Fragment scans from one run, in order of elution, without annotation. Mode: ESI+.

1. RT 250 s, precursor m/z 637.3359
    343.165/68
    344.171/100
    345.175/24
    468.247/6
    469.254/16
    470.258/7
    510.226/5
    512.239/11

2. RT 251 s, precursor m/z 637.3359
    180.106/6
    343.164/63
    344.174/100
    345.178/22
    346.173/9
    396.225/5
    469.259/19
    510.225/7
    512.243/25
    513.248/16

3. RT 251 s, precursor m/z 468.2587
    96.068/5
    110.069/7
    134.857/6
    156.076/8
    271.149/9
    285.157/19
    286.159/5
    343.165/17
    344.173/100
    345.170/17

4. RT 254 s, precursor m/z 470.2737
    110.069/12
    156.075/12
    180.099/16
    182.093/17
    285.158/22
    286.161/11
    344.173/100
    345.178/89
    346.182/18
    470.267/26

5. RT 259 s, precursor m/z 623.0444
    331.952/6
    393.972/16
    413.977/14
    415.973/15
    455.988/14
    475.994/17
    477.990/46
    540.006/100
    541.008/10
    558.017/32

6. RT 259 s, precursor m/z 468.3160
    110.071/100
    111.053/7
    111.077/11
    112.084/7
    156.075/62
    157.081/8
    165.129/6
    422.300/31
    423.303/18
    424.280/6

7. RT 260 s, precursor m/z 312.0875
    92.049/31
    108.044/48
    109.046/8
    141.053/10
    154.060/13
    156.012/21
    156.076/100
    173.058/13
    218.022/9
    245.102/7

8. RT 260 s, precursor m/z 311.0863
    92.049/21
    108.044/25
    154.061/8
    155.068/10
    156.011/59
    156.076/100
    157.079/6
    173.058/5
    218.023/15
    245.101/13

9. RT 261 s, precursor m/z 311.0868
    92.049/58
    108.044/75
    125.057/8
    141.052/10
    154.062/14
    155.068/8
    156.010/21
    156.076/100
    173.058/15
    230.079/7

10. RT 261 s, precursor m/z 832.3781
    180.101/100
    303.171/54
    304.172/16
    305.185/18
    391.099/7
    403.096/12
    528.184/22
    529.188/10
    530.178/9
    644.017/6

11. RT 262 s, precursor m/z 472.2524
    108.045/5
    124.075/11
    156.078/5
    168.066/7
    180.101/100
    181.107/17
    301.147/6
    303.167/14
    347.160/12
    469.315/8

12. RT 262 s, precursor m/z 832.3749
    180.100/62
    181.105/18
    209.077/6
    303.171/100
    304.172/20
    305.182/16
    403.095/9
    528.180/19
    529.184/12
    530.199/17

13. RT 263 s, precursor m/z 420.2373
    83.085/7
    98.063/6
    180.100/14
    188.047/7
    235.121/12
    249.134/6
    277.142/6
    294.144/9
    295.144/100
    296.149/19

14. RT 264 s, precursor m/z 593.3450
    343.165/100
    344.172/94
    345.176/20
    466.233/5
    467.240/5
    468.249/19
    469.256/15
    591.317/11

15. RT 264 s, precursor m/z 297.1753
    110.060/29
    124.076/47
    125.080/47
    126.090/56
    164.072/28
    180.101/26
    211.126/27
    271.143/33
    284.156/25
    285.159/100

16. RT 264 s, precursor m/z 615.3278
    202.083/20
    313.158/21
    325.153/31
    365.146/100
    366.153/63
    367.164/19
    490.231/66
    491.236/54
    492.247/36
    613.302/45

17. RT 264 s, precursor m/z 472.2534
    124.072/5
    168.064/11
    180.102/100
    181.104/14
    303.170/21
    347.160/25

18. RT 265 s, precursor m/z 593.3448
    343.165/100
    344.171/65
    345.175/14
    466.233/6
    467.240/6
    468.248/11
    469.255/9
    591.317/16

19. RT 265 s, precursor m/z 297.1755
    83.085/26
    110.059/20
    124.075/67
    125.083/37
    126.090/29
    136.073/28
    166.086/21
    211.122/21
    285.159/100
    286.163/20

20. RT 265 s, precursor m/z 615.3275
    202.083/15
    313.149/14
    321.154/8
    325.154/22
    365.148/100
    366.153/37
    490.230/49
    491.237/34
    492.244/23
    613.299/49

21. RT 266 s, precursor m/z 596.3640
    343.165/44
    344.172/94
    345.179/71
    346.182/13
    468.249/17
    469.254/17
    470.265/100
    471.268/26
    593.333/22
    594.336/10

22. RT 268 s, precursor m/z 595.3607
    343.165/53
    344.171/100
    345.179/58
    346.182/11
    468.249/15
    469.255/14
    470.265/79
    471.268/23
    592.320/6
    593.332/18

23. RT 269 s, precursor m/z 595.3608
    343.165/52
    344.171/100
    345.180/72
    346.184/15
    468.249/12
    469.256/14
    470.264/89
    471.270/29
    592.321/6
    593.333/15

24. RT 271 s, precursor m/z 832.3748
    180.101/100
    181.106/8
    303.172/39
    304.178/12
    305.187/18
    403.097/11
    528.182/20
    529.177/13
    530.197/20
    631.155/6

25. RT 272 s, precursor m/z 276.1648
    105.033/5
    123.044/100
    129.067/5
    138.092/61
    139.093/10
    152.106/13

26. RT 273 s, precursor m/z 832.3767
    180.101/100
    181.105/8
    303.169/28
    304.181/7
    305.182/16
    530.195/20
    531.195/5
    532.193/4

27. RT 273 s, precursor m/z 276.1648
    86.095/6
    120.082/6
    121.082/6
    123.044/100
    131.048/6
    138.090/99
    152.108/9
    154.127/6
    163.070/5
    276.162/12

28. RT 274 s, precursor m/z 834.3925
    180.101/100
    181.104/15
    303.170/14
    305.185/22
    530.196/36
    531.200/9

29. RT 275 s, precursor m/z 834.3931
    164.916/6
    180.101/100
    181.105/10
    303.168/9
    305.184/32
    306.183/7
    403.097/5
    530.198/32
    531.195/13

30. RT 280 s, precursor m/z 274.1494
    105.069/17
    115.053/100
    119.049/10
    123.043/37
    133.065/28
    143.048/33
    147.043/26
    161.059/22
    171.042/13
    189.054/37

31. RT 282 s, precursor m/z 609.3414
    124.074/14
    180.102/100
    181.104/23
    303.170/70
    357.176/5
    358.186/6
    482.185/6
    482.265/8
    484.247/11

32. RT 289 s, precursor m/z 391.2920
    119.086/21
    133.101/27
    147.115/23
    159.116/28
    161.131/22
    199.148/24
    213.164/26
    337.252/22
    355.262/100
    356.264/26

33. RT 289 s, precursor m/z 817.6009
    337.248/8
    355.263/100
    356.266/43
    357.264/5
    373.273/80
    374.281/11
    375.279/6
    391.283/13

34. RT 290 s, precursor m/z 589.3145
    299.140/20
    343.165/15
    348.206/16
    392.200/11
    447.221/11
    462.198/14
    464.217/79
    465.224/73
    466.232/100
    467.239/42

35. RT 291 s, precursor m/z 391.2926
    107.085/47
    133.101/30
    145.101/45
    147.117/45
    159.116/37
    161.132/26
    213.164/39
    337.251/36
    355.262/100
    356.268/41

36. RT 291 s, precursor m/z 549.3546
    299.175/100
    300.182/96
    301.187/26
    423.252/5
    424.262/14
    425.264/14
    426.274/10
    453.258/7
    547.326/7

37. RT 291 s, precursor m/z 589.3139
    299.137/28
    346.190/6
    348.208/15
    392.201/8
    406.212/14
    421.234/12
    464.220/68
    465.225/61
    466.232/100
    467.235/21

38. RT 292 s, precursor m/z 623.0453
    331.953/9
    393.970/19
    413.977/13
    415.974/13
    455.987/18
    475.995/19
    477.991/32
    540.006/100
    541.010/9
    558.016/36

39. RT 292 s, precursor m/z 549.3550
    136.113/4
    299.176/86
    300.182/100
    301.183/24
    424.258/9
    425.268/23
    426.270/11
    453.256/5
    511.219/4
    547.327/9

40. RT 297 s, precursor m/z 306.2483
    80.049/77
    81.054/13
    81.071/6
    227.910/5
    306.244/100

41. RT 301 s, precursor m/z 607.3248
    148.076/25
    166.085/100
    167.089/9
    168.099/9
    180.102/9
    273.160/12
    275.173/14
    291.171/24
    293.184/17
    301.157/14

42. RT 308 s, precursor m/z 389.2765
    105.069/80
    119.084/69
    133.100/68
    145.100/90
    157.101/78
    159.116/71
    169.101/74
    209.129/67
    335.237/100
    353.247/88

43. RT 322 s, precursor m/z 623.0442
    331.953/9
    393.971/17
    413.977/9
    415.974/13
    455.985/14
    475.993/19
    477.988/27
    540.005/100
    541.012/11
    558.014/34

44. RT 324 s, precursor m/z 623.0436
    331.955/9
    393.969/22
    413.978/13
    415.974/13
    455.987/16
    475.992/17
    477.990/34
    540.005/100
    541.010/12
    558.017/40

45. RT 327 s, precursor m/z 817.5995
    337.253/5
    355.263/98
    356.267/29
    373.273/100
    374.275/27
    375.278/6

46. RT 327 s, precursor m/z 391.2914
    105.069/34
    133.101/56
    147.114/48
    159.117/45
    161.132/45
    171.117/28
    213.164/47
    245.152/34
    355.261/100
    356.266/39

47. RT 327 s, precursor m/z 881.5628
    337.250/6
    339.271/6
    355.263/85
    356.267/27
    357.278/61
    358.283/14
    373.273/100
    374.275/28
    375.282/9
    391.284/9

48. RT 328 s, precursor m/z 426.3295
    107.085/6
    147.113/11
    199.146/6
    213.163/8
    245.147/6
    255.211/7
    261.183/8
    355.262/100
    356.267/21
    393.213/7

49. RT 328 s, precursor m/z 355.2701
    93.069/56
    95.085/54
    105.069/63
    107.085/63
    119.084/100
    133.101/50
    145.100/62
    147.117/60
    159.116/43
    161.132/38

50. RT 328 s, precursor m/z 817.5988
    337.251/6
    355.264/100
    356.266/32
    373.273/99
    374.278/26
    517.216/5

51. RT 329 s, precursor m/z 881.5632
    339.264/5
    355.263/73
    356.264/20
    357.277/54
    358.277/11
    373.274/100
    374.282/24
    375.290/8
    391.282/8
    405.189/5

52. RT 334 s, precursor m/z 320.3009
    80.050/100
    83.087/11
    93.069/12

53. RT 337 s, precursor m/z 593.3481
    80.948/7
    180.100/100
    181.107/6
    238.082/6
    303.169/36
    304.174/7
    305.185/7
    343.163/27
    468.250/12
    591.306/6

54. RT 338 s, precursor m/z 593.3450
    124.076/5
    180.102/100
    181.104/12
    303.169/59
    304.174/12
    343.165/9
    344.171/6
    468.246/7

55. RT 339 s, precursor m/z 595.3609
    124.075/5
    180.101/100
    181.104/13
    303.170/32
    304.173/6
    470.264/7

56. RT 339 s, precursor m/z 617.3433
    202.084/52
    313.152/100
    314.155/16
    315.166/25
    325.152/56
    393.966/16
    475.992/14
    477.990/25
    540.006/67
    558.021/25

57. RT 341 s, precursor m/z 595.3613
    180.101/100
    181.104/11
    303.169/26
    304.174/6
    470.265/5

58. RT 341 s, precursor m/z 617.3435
    202.083/50
    313.152/100
    314.157/17
    315.167/36
    325.152/44
    326.155/12
    327.167/21
    477.986/24
    540.005/69
    558.017/21

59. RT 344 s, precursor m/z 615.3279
    146.057/7
    202.083/54
    203.086/8
    313.152/100
    314.157/18
    315.167/36
    325.151/51
    326.154/10
    327.166/7
    490.228/6

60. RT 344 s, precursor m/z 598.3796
    180.101/100
    181.104/16
    303.169/16
    304.172/6
    305.184/6

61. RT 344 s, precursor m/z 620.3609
    202.083/26
    313.151/14
    315.166/25
    393.972/20
    415.971/11
    455.989/18
    475.992/17
    477.992/36
    540.004/100
    558.016/31

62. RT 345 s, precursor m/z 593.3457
    124.076/6
    180.102/100
    181.105/10
    303.170/40
    304.172/7
    343.163/7
    468.249/4

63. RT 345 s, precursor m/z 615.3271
    202.084/49
    203.082/6
    313.152/100
    314.150/15
    315.166/24
    325.152/59
    327.170/8
    367.156/5
    490.232/6
    492.255/5

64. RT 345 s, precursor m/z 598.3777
    180.102/100
    181.104/16
    303.170/17
    304.174/5
    305.184/5

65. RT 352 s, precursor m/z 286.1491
    115.054/96
    116.058/13
    135.044/67
    143.049/53
    151.098/9
    159.045/11
    171.043/38
    173.060/14
    201.054/100
    202.056/9

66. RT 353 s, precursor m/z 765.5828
    337.249/10
    355.263/67
    356.263/18
    357.277/100
    358.282/26
    373.272/47
    374.276/13
    375.272/7
    391.283/39
    392.287/8

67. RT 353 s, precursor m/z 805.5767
    357.279/4
    413.267/85
    414.270/25
    415.281/100
    416.286/30

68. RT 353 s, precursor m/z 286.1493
    115.053/89
    116.057/10
    117.070/6
    135.043/54
    143.048/57
    159.044/10
    171.044/37
    173.059/9
    201.054/100
    202.057/13

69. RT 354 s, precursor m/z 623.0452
    331.954/10
    393.973/19
    413.974/13
    415.971/11
    455.985/17
    475.993/14
    477.988/36
    540.006/100
    541.006/7
    558.016/25

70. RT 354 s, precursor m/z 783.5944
    337.249/7
    339.266/13
    355.263/19
    356.266/6
    357.279/100
    358.281/22
    373.273/26
    374.276/5
    375.289/11
    391.286/13

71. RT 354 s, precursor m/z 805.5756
    413.264/16
    415.280/100
    416.285/23

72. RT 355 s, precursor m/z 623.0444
    125.991/6
    393.972/20
    413.975/15
    415.970/8
    455.985/7
    475.996/15
    477.989/43
    540.005/100
    541.006/6
    558.017/29

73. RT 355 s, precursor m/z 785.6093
    339.267/10
    355.266/13
    356.260/5
    357.279/100
    358.282/19
    373.271/12
    374.276/5
    375.287/8
    376.297/4
    391.284/8

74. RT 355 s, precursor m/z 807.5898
    413.266/25
    414.273/8
    415.280/100
    416.286/40
    417.292/6

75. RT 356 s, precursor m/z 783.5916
    309.258/15
    337.256/14
    355.266/36
    356.262/16
    357.278/21
    358.283/8
    373.273/100
    374.278/25
    391.285/30
    392.286/13

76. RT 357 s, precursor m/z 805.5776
    413.266/100
    414.271/22
    415.279/11

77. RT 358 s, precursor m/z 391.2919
    107.085/29
    109.101/27
    145.101/100
    147.116/34
    149.132/32
    159.117/38
    199.148/46
    213.162/34
    309.257/91
    355.262/35

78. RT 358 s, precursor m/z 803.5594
    209.085/5
    391.274/7
    413.265/100
    414.267/25
    415.278/11

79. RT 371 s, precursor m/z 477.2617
    395.226/30
    413.238/66
    414.243/14
    431.246/96
    432.247/41
    433.248/10
    449.258/100
    450.258/27
    451.265/9
    467.269/10

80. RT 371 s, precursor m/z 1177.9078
    357.278/100
    358.278/28
    375.290/38
    376.292/13
    393.302/9
    749.587/4
    785.593/17
    786.596/14

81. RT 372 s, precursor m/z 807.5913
    415.282/100
    416.283/24
    417.287/4
    433.294/11

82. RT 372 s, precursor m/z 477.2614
    395.227/20
    396.236/9
    413.237/31
    414.242/6
    431.247/100
    432.251/16
    449.257/66
    450.261/19
    451.264/6
    467.267/6

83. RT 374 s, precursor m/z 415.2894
    95.085/38
    107.083/36
    119.084/46
    121.100/40
    147.118/37
    161.129/40
    357.276/100
    395.221/38
    396.226/59
    413.234/72

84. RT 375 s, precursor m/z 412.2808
    149.132/6
    195.134/7
    215.178/14
    243.208/6
    247.169/7
    321.255/11
    339.268/11
    357.278/100
    358.281/26
    359.284/8

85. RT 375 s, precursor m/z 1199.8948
    415.282/86
    416.286/22
    417.288/4
    433.294/6
    807.575/100
    808.578/54
    809.582/16

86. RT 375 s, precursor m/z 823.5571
    357.280/34
    427.194/15
    429.214/15
    431.255/100
    432.251/20
    437.199/17
    437.268/35
    449.259/52
    450.265/13
    467.259/15

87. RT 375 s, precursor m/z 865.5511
    437.261/8
    449.254/4
    471.213/7
    473.241/100
    474.243/40
    475.236/30
    476.243/8
    477.203/5

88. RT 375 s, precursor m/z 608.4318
    339.265/7
    357.278/100
    358.283/26
    403.268/5
    412.272/13
    412.774/6
    431.247/8
    449.254/6

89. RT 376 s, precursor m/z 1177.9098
    357.278/92
    358.282/23
    375.289/46
    376.292/10
    393.299/7
    767.582/11
    768.588/6
    785.592/100
    786.597/53
    787.601/13

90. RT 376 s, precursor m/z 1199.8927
    415.281/92
    416.284/22
    433.292/7
    807.574/100
    808.577/50
    809.581/16

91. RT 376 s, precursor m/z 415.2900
    109.101/49
    119.086/65
    121.101/48
    135.116/56
    175.146/52
    247.172/52
    357.278/100
    395.223/53
    396.224/45
    413.235/75

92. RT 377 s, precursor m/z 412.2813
    133.102/5
    149.131/7
    175.145/9
    207.141/7
    235.165/6
    339.274/7
    357.277/100
    358.283/17
    359.280/9
    397.308/7

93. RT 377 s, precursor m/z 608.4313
    357.278/100
    358.280/29
    359.285/5
    403.269/5
    412.776/11
    415.282/5
    421.279/5
    421.782/5
    431.250/7
    449.256/9

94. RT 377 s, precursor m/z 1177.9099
    357.278/100
    358.282/32
    375.288/43
    376.293/14
    393.307/6
    768.592/9
    769.593/5
    785.592/68
    786.595/40
    787.598/12

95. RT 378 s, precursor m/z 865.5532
    306.273/5
    471.222/9
    473.239/100
    473.328/21
    474.245/28
    475.147/4
    475.241/27
    476.246/8

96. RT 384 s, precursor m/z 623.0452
    331.954/8
    393.970/21
    413.978/11
    415.973/15
    455.987/13
    475.993/24
    477.990/37
    540.006/100
    541.007/16
    558.017/29

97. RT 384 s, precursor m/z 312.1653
    86.097/10
    131.049/7
    141.069/100
    142.071/13
    151.102/7
    169.065/82
    197.058/10
    199.077/13
    225.044/10
    227.066/16

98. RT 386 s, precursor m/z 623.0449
    393.967/16
    413.977/9
    415.972/13
    455.985/12
    457.983/7
    475.991/20
    477.991/40
    540.006/100
    541.008/10
    558.016/25

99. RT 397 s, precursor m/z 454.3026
    71.085/5
    93.071/6
    109.104/6
    149.103/5
    222.124/6
    282.277/22
    283.286/9
    313.273/100
    314.274/17
    323.143/5

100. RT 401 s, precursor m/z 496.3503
    86.095/5
    95.087/9
    104.107/17
    123.041/8
    125.001/22
    137.055/6
    184.073/100
    185.078/7
    313.274/9
    437.197/8

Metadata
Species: Homo sapiens
Instrument: maXis
Run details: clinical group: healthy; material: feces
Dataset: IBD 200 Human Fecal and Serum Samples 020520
